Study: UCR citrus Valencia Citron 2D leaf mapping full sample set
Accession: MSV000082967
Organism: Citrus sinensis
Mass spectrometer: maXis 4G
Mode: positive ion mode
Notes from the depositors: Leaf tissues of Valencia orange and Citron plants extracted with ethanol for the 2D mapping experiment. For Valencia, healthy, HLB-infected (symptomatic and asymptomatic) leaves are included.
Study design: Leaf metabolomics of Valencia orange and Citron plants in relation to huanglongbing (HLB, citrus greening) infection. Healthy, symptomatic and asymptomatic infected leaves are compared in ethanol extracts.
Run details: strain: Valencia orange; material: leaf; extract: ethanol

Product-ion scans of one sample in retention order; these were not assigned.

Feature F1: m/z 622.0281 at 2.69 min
622.031:100 317.071:19 479.119:11 354.991:5 177.061:4 247.926:4 274.050:4 415.976:4 323.020:4 227.926:4 246.921:3 619.216:3 182.968:3 229.920:3 492.682:3 107.049:3 431.962:3 582.991:3 245.929:3 274.099:3 526.560:3 210.917:3 228.909:3 245.039:3 619.298:3 368.067:2 447.170:2 539.995:2 393.983:2 558.000:2 570.881:2 254.927:2 465.436:2 517.085:2 245.094:2 305.954:2

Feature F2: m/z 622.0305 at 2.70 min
622.033:100 317.074:13 559.034:6 620.310:6 256.159:5 619.288:5 86.033:5 207.958:5 283.953:5 357.019:4 443.033:4 115.053:4 540.006:4 574.978:4 385.141:4 410.989:4 245.950:4 280.824:4 478.850:4 555.454:4 143.068:4 313.010:4 546.157:4 129.941:4 378.846:4 457.977:4 599.130:4 606.627:4 177.040:3 228.914:3 309.954:3 458.497:3 340.939:3 619.089:3 229.124:3 263.117:3

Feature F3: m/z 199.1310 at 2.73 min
199.132:100 158.964:13 131.971:10 116.975:9 181.112:8 176.002:7 176.968:6

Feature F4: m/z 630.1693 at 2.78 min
303.088:100 476.114:36 630.170:32 304.091:17 359.045:16 377.065:15 465.134:12 449.134:11 85.029:10 331.100:9 477.121:9 341.033:8 177.056:8 479.117:8 325.074:7 263.055:7 153.016:6 192.009:6 327.013:5 129.061:5 226.266:5 419.059:5 483.106:5 447.130:5 395.056:5 503.092:5 215.018:4 301.065:4 521.055:4 145.049:4 344.025:4 137.061:3 450.147:3 476.525:3 175.051:3 189.007:3

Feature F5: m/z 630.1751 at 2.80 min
303.089:100 476.121:26 304.091:23 301.074:20 609.188:12 465.147:12 179.032:12 475.115:12 359.047:11 153.024:11 431.139:10 378.063:10 177.051:9 259.044:9 341.038:9 377.052:9 263.055:8 85.026:8 375.044:8 219.036:8 465.121:8 185.017:8 325.109:8 627.169:7 147.065:7 250.035:7 496.663:7 129.073:6 344.032:6 538.113:6 159.000:6 302.071:6 253.109:6 281.074:6 289.126:6 619.768:6

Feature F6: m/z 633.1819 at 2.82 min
633.184:100 631.160:34 350.128:11 450.095:11 429.094:10 304.090:9 178.052:8 153.089:8 192.016:8 207.145:8 149.974:7 332.970:7 476.123:7 631.354:7 273.041:6 303.096:6 419.056:6 195.033:6 345.025:6 355.112:6 451.140:6 521.092:6 208.062:6 427.152:6 458.055:6 400.148:5 339.017:5 387.084:5 372.987:5 526.036:5 177.055:5 476.180:5 182.997:4 331.098:4 344.021:4 367.161:4

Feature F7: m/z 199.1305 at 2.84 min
199.131:100 125.017:10 116.977:9 182.115:9 159.971:8 169.940:7 183.174:7 158.005:6 135.942:6 84.935:6 153.125:5 165.016:5 146.964:4

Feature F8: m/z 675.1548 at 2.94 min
675.158:100 347.074:16 293.002:14 353.033:14 424.088:13 186.046:12 329.087:12 415.996:12 113.030:11 185.040:11 227.173:11 268.094:10 468.845:10 269.063:10 354.041:10 355.037:10 444.902:10 570.520:10 440.076:10 279.938:9 348.069:9 426.122:9 301.037:9 389.080:9 109.102:8 454.954:8 378.971:8 451.130:8 477.171:8 653.153:8 359.031:7 385.071:7 613.143:7 618.160:7 333.055:7 432.992:7

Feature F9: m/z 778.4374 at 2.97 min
778.442:100 635.489:14 262.119:12 543.098:12 690.340:11 191.831:11 612.624:11 496.281:10 334.187:9 750.458:9 177.056:9 240.977:9 341.166:8 384.113:8 537.386:8 711.198:8 254.157:8 772.841:8 241.964:8 534.291:8 89.038:8 178.055:8 231.103:8 504.068:8 247.135:7 261.064:7 368.164:7 163.040:7 195.124:7 298.165:7 302.950:7 340.981:7 691.236:7 238.133:7 282.147:7 306.197:7

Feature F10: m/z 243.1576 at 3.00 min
243.159:100 201.009:26 140.966:9 155.974:9 232.958:9 235.144:9 197.013:9 79.047:8 171.020:8 192.100:8 198.203:8 241.103:8 162.965:7 177.054:7 212.902:7 237.122:7 185.981:7 187.115:7 233.097:7 149.059:7 211.084:7 217.124:7 121.970:7 195.964:7 207.061:7 225.129:7 193.001:6 132.954:6 146.935:6 123.117:6 177.011:6 209.066:6 221.010:6 232.928:6 237.147:6

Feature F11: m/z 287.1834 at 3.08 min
287.184:100 173.102:9 208.095:8 272.015:7 115.074:6 199.169:6

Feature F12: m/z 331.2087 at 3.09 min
331.213:100 329.200:31 311.206:14 194.126:12 329.136:11 149.054:9 150.065:9 329.098:9 248.900:5
